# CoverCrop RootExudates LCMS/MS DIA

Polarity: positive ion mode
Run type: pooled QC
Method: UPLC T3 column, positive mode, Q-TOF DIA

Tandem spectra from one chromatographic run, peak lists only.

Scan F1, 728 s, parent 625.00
583.8935;0.28  583.3905;0.49  501.3781;0.17  487.3620;0.29  457.3520;0.29  443.3347;0.42  429.3208;0.19  413.3244;0.24
399.3090;0.25  319.3004;0.22  301.0752;0.26  280.0977;0.18  279.0936;1.00  229.1421;0.19  201.0467;0.83  124.0870;0.43
100.0759;0.55  98.9619;0.25

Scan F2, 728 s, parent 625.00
601.5042;0.20  583.8943;0.33  583.3920;0.52  487.3608;0.25  457.3504;0.29  443.3344;0.38  413.3256;0.21  399.3102;0.21
319.3004;0.40  301.0771;0.26  279.0943;0.94  229.1428;0.19  201.0469;1.00  124.0875;0.35  109.1017;0.26  100.0763;0.52
98.9620;0.25  95.0857;0.25

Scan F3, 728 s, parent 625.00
601.5028;0.26  583.8948;0.33  583.3917;0.49  487.3615;0.28  457.3490;0.28  443.3344;0.37  413.3231;0.21  319.3003;0.76
301.2900;0.27  301.0763;0.29  279.0937;1.00  201.0464;0.97  124.0875;0.40  109.1013;0.31  100.0762;0.59  98.9621;0.26
95.0854;0.39  81.0699;0.28

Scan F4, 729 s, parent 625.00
583.8945;0.33  583.3918;0.38  522.5977;0.54  487.3611;0.28  469.0821;0.26  443.3340;0.37  336.3269;0.29  319.3005;1.00
301.2901;0.32  283.2641;0.26  279.0941;0.84  201.0465;0.75  124.0869;0.36  123.1172;0.27  109.1014;0.43  100.0759;0.53
95.0856;0.55  81.0706;0.35

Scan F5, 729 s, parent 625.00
583.8929;0.25  583.3928;0.37  571.1146;0.25  523.6000;0.34  522.5979;0.92  469.0820;0.26  443.3344;0.26  336.3271;0.29
319.3008;1.00  301.2904;0.36  283.2644;0.26  279.0945;0.82  201.0473;0.73  124.0866;0.26  109.1017;0.43  100.0761;0.49
95.0860;0.57  81.0707;0.34

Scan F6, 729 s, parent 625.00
583.3917;0.19  523.6008;0.33  522.5980;1.00  469.0822;0.15  443.3347;0.17  336.3276;0.20  319.3004;0.60  301.2898;0.19
283.2638;0.16  279.0939;0.43  201.0468;0.42  124.0877;0.18  123.1174;0.15  121.1014;0.15  109.1017;0.25  100.0759;0.26
95.0859;0.32  81.0704;0.20

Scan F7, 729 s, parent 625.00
583.3932;0.14  571.1143;0.09  523.6019;0.35  522.5982;1.00  443.3344;0.11  336.3271;0.12  319.3001;0.36  301.2899;0.12
301.0765;0.09  283.2639;0.12  279.0943;0.30  201.0468;0.26  124.0864;0.11  123.1171;0.09  109.1018;0.15  100.0760;0.18
95.0860;0.20  81.0702;0.12

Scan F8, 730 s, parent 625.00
583.3911;0.09  523.6010;0.37  522.5977;1.00  487.3608;0.06  457.3505;0.07  443.3356;0.09  336.3260;0.06  319.2998;0.22
311.2950;0.06  301.0759;0.08  283.2642;0.09  279.0939;0.28  201.0470;0.26  124.0874;0.10  109.1017;0.09  100.0763;0.15
95.0858;0.12  81.0700;0.07

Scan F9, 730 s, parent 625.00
606.3956;0.07  583.8959;0.06  583.3912;0.09  524.6043;0.05  523.6017;0.36  522.5984;1.00  487.3618;0.05  457.3515;0.06
443.3353;0.08  319.3009;0.12  301.0765;0.06  283.2638;0.07  279.0942;0.23  201.0477;0.23  124.0876;0.09  100.0761;0.13
98.9617;0.06  95.0857;0.07

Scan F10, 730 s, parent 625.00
606.8967;0.06  606.3954;0.11  583.8943;0.06  583.3916;0.09  524.6049;0.05  523.6015;0.37  522.5984;1.00  487.3611;0.06
457.3503;0.07  443.3358;0.08  413.3249;0.05  399.3083;0.05  319.2998;0.06  283.2655;0.07  279.0944;0.20  201.0472;0.21
124.0874;0.08  100.0762;0.13

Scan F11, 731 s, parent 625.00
606.8953;0.13  606.3948;0.18  584.3864;0.06  583.8955;0.07  583.3926;0.10  524.6062;0.06  523.6013;0.35  522.5981;1.00
487.3613;0.06  457.3519;0.07  443.3362;0.10  301.0772;0.06  283.2628;0.05  279.0944;0.23  201.0474;0.23  124.0878;0.10
100.0763;0.13  98.9621;0.06

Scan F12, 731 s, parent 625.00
607.3965;0.07  606.8958;0.17  606.3959;0.27  584.3849;0.09  583.8937;0.06  583.3919;0.11  524.6043;0.06  523.6016;0.36
522.5981;1.00  487.3596;0.07  457.3502;0.08  443.3346;0.09  283.2634;0.06  279.0942;0.26  201.0470;0.26  124.0872;0.10
100.0763;0.15  98.9623;0.06
